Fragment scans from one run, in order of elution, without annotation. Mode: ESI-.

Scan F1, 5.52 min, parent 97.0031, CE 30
m/e: 79.9561, 97.0031
rel. int.: 100, 72

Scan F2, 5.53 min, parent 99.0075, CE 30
m/e: 71.0125, 99.0073
rel. int.: 100, 12

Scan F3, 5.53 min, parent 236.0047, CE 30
m/e: 61.9870, 142.9974
rel. int.: 100, 10

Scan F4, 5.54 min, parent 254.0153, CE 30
m/e: 61.9870
rel. int.: 100

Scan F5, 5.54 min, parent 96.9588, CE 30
m/e: 51.9862, 52.8977, 78.9577, 79.9561, 96.9589
rel. int.: 1, 1, 13, 7, 100

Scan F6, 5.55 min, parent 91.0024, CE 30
m/e: 57.1255
rel. int.: 100

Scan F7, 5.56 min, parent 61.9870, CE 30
m/e: 61.9870
rel. int.: 100

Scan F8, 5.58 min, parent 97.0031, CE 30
m/e: 62.8423, 63.5028, 70.1603, 71.5942, 78.9578, 89.8444, 97.0032
rel. int.: 5, 5, 4, 4, 36, 4, 100

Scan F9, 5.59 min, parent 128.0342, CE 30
m/e: 82.0288, 128.0343
rel. int.: 2, 100

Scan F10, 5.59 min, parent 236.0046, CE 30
m/e: 61.9870, 142.9976
rel. int.: 100, 10

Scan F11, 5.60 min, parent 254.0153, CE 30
m/e: 61.9870
rel. int.: 100

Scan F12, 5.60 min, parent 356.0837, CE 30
m/e: 61.9870
rel. int.: 100

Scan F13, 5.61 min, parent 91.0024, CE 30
m/e: 55.5799, 55.8538
rel. int.: 97, 100

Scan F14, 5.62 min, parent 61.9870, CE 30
m/e: 61.9870
rel. int.: 100

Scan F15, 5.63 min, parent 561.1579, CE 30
m/e: 61.9870
rel. int.: 100

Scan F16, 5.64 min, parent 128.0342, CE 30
m/e: 82.0288, 128.0342
rel. int.: 3, 100

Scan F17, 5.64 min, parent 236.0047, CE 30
m/e: 61.9870, 142.9976
rel. int.: 100, 10

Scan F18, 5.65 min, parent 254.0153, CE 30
m/e: 61.9870
rel. int.: 100

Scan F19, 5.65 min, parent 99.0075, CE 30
m/e: 71.0125, 99.0076
rel. int.: 100, 16

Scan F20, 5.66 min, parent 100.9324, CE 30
m/e: 59.0127, 73.0285, 100.9323
rel. int.: 7, 11, 100

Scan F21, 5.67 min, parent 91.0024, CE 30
m/e: 50.6295, 81.4403
rel. int.: 82, 100

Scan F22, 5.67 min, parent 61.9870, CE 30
m/e: 61.9870
rel. int.: 100

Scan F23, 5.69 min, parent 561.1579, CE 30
m/e: 61.9870
rel. int.: 100

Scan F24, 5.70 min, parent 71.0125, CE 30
m/e: 53.0020, 68.9969, 71.0126
rel. int.: 9, 4, 100

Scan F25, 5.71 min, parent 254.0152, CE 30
m/e: 61.9870
rel. int.: 100

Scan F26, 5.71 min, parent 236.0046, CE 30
m/e: 61.9870, 142.9976
rel. int.: 100, 10

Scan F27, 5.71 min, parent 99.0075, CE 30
m/e: 71.0125, 99.0076
rel. int.: 100, 14

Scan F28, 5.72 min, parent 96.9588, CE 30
m/e: 78.9578, 79.9561, 96.9589
rel. int.: 1, 6, 100

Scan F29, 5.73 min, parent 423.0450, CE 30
m/e: 74.9897, 75.9932, 76.9855, 79.9561, 81.9519, 95.9511, 96.9589, 97.9469, 97.9577, 98.9548, 98.9630, 260.0155, 423.0464
rel. int.: 28, 5, 13, 11, 6, 35, 100, 17, 5, 49, 8, 3, 97

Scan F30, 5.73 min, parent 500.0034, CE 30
m/e: 74.9897, 79.9560, 95.9511, 96.9589, 178.0358, 241.0023, 259.0130, 274.9899, 420.0465
rel. int.: 7, 4, 9, 71, 99, 60, 55, 8, 100

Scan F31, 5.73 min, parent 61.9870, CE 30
m/e: 61.9870
rel. int.: 100

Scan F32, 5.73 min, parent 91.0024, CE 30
m/e: 50.7380, 53.2941, 68.4604, 69.0696
rel. int.: 100, 81, 93, 85

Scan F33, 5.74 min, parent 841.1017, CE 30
m/e: 74.9897, 79.9560, 95.9511, 96.9588, 178.0358, 241.0022, 259.0129, 420.0464
rel. int.: 9, 4, 11, 45, 21, 7, 8, 100

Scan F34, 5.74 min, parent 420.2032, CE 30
m/e: 74.9897, 79.9561, 95.9511, 96.9589, 178.0358, 259.0129
rel. int.: 31, 11, 36, 100, 6, 6

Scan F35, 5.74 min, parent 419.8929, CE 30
m/e: 74.9897, 79.9561, 95.9510, 96.9588, 178.0357, 259.0130
rel. int.: 32, 11, 35, 100, 6, 6

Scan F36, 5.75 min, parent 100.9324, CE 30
m/e: 59.0127, 73.0283, 100.9323
rel. int.: 7, 4, 100

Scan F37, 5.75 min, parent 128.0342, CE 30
m/e: 128.0342
rel. int.: 100

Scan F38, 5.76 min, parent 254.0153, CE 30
m/e: 61.9870
rel. int.: 100

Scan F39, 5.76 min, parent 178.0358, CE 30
m/e: 87.9829, 130.0322, 134.0603, 141.8672, 178.0359
rel. int.: 1, 6, 2, 1, 100

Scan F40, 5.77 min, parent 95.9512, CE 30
m/e: 79.9563, 84.0589, 95.9510
rel. int.: 8, 9, 100

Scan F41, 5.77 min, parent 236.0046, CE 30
m/e: 61.9870, 142.9976
rel. int.: 100, 9

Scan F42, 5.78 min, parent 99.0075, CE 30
m/e: 71.0126, 99.0077
rel. int.: 100, 6

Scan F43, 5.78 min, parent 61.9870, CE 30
m/e: 61.9870
rel. int.: 100

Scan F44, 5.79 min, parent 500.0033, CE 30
m/e: 74.9899, 95.9510, 96.9589, 178.0359, 241.0023, 259.0127, 274.9910, 420.0466
rel. int.: 6, 7, 59, 86, 43, 42, 6, 100

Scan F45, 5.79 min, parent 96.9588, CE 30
m/e: 78.9579, 79.9561, 96.9589
rel. int.: 1, 5, 100

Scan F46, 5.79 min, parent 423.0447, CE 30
m/e: 74.9898, 75.9931, 76.9855, 79.9560, 81.9518, 95.9511, 96.9589, 97.9470, 97.9578, 98.9549, 98.9630, 423.0464
rel. int.: 25, 3, 11, 11, 5, 34, 96, 16, 5, 45, 9, 100

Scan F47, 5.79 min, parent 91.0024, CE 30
m/e: 53.8220, 57.8680, 67.7137, 68.7870
rel. int.: 100, 91, 88, 83

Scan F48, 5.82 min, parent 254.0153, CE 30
m/e: 61.9870
rel. int.: 100

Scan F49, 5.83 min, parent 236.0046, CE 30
m/e: 61.9870, 142.9976
rel. int.: 100, 10

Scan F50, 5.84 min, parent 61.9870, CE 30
m/e: 61.9870
rel. int.: 100

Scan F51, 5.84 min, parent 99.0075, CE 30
m/e: 71.0125, 78.9647, 99.0078
rel. int.: 100, 3, 13

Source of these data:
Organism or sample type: Arabidopsis thaliana
MS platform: Thermo Q Exactive HF hybrid Orbitrap
Material: plant tissue
Method: HILIC amide, negative mode
Data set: Arabidopsis Nit1 knockout metabolomics
Accession: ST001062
